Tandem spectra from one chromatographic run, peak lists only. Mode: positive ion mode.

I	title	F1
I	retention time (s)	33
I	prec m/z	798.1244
Ion m/z|rel_int
160.076|95
161.079|12
177.102|100
178.106|14
622.037|5
$$$$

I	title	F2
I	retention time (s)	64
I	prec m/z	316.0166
Ion m/z|rel_int
70.067|8
97.028|9
98.030|4
105.036|8
113.070|5
136.061|32
155.016|5
158.092|10
175.120|18
183.031|4
191.117|5
196.146|5
200.122|4
210.974|60
212.101|4
212.970|5
214.156|5
228.985|60
229.987|10
230.985|6
232.980|6
246.995|76
247.997|7
248.990|7
252.001|7
265.006|100
266.011|10
267.003|6
268.999|8
283.018|30
$$$$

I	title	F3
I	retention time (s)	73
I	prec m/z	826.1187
Ion m/z|rel_int
188.071|36
189.073|5
205.097|13
622.029|100
623.033|13
$$$$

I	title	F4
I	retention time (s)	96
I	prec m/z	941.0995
Ion m/z|rel_int
320.079|100
321.082|17
322.076|5
644.013|34
645.008|6
$$$$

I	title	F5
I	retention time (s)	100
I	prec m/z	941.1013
Ion m/z|rel_int
320.079|100
321.082|14
322.074|5
644.010|32
645.011|5
$$$$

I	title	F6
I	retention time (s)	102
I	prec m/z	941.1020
Ion m/z|rel_int
320.079|100
321.082|12
322.076|5
644.010|32
$$$$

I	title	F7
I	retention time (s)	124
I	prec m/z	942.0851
Ion m/z|rel_int
159.028|82
160.031|6
321.063|100
322.063|16
323.060|7
$$$$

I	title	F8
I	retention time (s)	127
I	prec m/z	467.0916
Ion m/z|rel_int
97.029|4
137.047|14
145.031|21
163.039|6
193.003|11
211.013|9
220.999|8
238.117|4
311.032|100
312.036|12
329.042|83
330.043|9
337.033|5
347.058|7
$$$$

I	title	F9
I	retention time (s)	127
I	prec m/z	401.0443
Ion m/z|rel_int
110.074|6
145.030|16
163.042|16
173.090|21
174.993|14
192.979|7
193.002|39
201.086|16
208.978|7
211.015|16
220.999|100
222.000|7
238.969|6
239.010|49
240.008|6
257.025|5
$$$$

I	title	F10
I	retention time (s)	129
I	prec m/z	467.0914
Ion m/z|rel_int
75.029|8
159.029|12
163.043|6
174.995|15
193.003|6
211.018|8
221.002|9
221.999|5
239.009|8
311.031|100
312.033|14
329.042|72
330.041|8
347.051|6
$$$$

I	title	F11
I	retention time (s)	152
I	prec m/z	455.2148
Ion m/z|rel_int
116.070|15
122.058|6
136.073|5
156.078|4
173.092|8
195.077|66
196.081|13
213.085|5
223.072|100
224.074|13
229.153|8
260.095|5
294.147|7
322.140|5
342.164|5
426.243|6
$$$$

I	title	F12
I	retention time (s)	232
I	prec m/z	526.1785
Ion m/z|rel_int
369.173|7
387.186|8
405.197|6
485.151|49
486.158|12
503.163|100
504.167|21
505.162|8
521.176|5
$$$$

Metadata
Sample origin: Acinonyx jubatus
MS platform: maXis
Sample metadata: extract: 50% methanol; material: feces; treatment: beef-only diet; method: C18 UHPLC, maXis Q-TOF, positive mode
Title: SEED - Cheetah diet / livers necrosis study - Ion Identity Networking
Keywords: cheetah, liver, diet, food, fecal
